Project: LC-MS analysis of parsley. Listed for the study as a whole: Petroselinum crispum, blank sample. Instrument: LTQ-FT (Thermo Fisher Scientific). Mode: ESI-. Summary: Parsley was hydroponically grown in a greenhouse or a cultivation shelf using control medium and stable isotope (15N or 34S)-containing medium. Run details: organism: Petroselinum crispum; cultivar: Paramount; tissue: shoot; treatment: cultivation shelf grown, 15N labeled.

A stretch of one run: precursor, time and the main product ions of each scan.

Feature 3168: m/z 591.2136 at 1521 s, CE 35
(295.0455,1000)
(309.1493,364)
(351.0841,287)
(454.1879,341)
(475.4274,311)
(478.3636,461)
(479.2164,467)
(501.3338,291)
(572.8781,400)
(573.4880,464)

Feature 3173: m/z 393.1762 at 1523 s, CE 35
(269.1265,121)
(274.9913,46)
(295.0786,847)
(302.9691,101)
(309.2406,572)
(347.0899,1000)
(349.0013,209)
(350.1312,58)
(374.2862,67)
(375.2363,291)

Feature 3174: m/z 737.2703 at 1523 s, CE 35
(265.2764,194)
(295.0905,193)
(307.0804,114)
(338.1226,96)
(397.1931,1000)
(454.9781,218)
(529.2062,203)
(589.1138,140)
(674.9412,196)
(707.5295,76)

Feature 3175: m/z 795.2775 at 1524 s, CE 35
(397.2464,1000)
(461.4224,102)
(499.0544,48)
(575.1071,75)
(603.3821,49)
(619.3423,34)
(717.3052,75)
(751.5776,45)
(765.3676,167)
(777.3740,48)

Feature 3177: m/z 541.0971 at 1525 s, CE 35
(257.0570,133)
(345.2200,290)
(377.1022,273)
(411.0677,272)
(431.3285,118)
(457.2880,318)
(475.2213,949)
(489.2402,213)
(507.2510,485)
(523.1178,1000)

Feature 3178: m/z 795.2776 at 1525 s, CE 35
(397.2986,1000)
(438.3398,53)
(461.1774,286)
(498.9567,88)
(511.4739,78)
(699.8229,66)
(734.8829,46)
(749.3739,55)
(773.5103,65)
(785.5878,80)

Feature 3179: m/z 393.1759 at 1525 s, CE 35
(160.9779,61)
(256.9871,79)
(263.0603,71)
(269.2759,80)
(295.1571,1000)
(309.1984,431)
(331.1143,58)
(347.0177,465)
(349.1340,145)
(375.1845,239)

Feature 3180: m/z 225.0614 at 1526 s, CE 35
(164.9644,28)
(179.0379,1000)
(180.9644,46)
(207.0316,87)

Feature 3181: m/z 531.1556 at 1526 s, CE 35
(207.2448,688)
(369.3810,421)
(399.3461,546)
(411.3739,319)
(427.3331,377)
(443.0095,309)
(458.0543,437)
(485.1177,300)
(495.4407,727)
(513.1620,1000)

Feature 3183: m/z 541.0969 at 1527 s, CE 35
(345.2086,348)
(377.2187,309)
(387.3294,136)
(411.0938,321)
(439.2169,137)
(457.2106,342)
(475.2272,877)
(489.0966,233)
(507.1682,578)
(523.2439,1000)

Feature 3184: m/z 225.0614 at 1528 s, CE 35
(179.0622,1000)
(181.0494,43)
(195.2454,28)
(207.1661,205)

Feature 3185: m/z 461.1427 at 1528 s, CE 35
(173.1348,117)
(193.0378,403)
(214.9946,108)
(337.1720,1000)
(345.3030,139)
(355.0971,242)
(397.4163,198)
(414.9820,119)
(417.3527,123)
(443.2253,161)
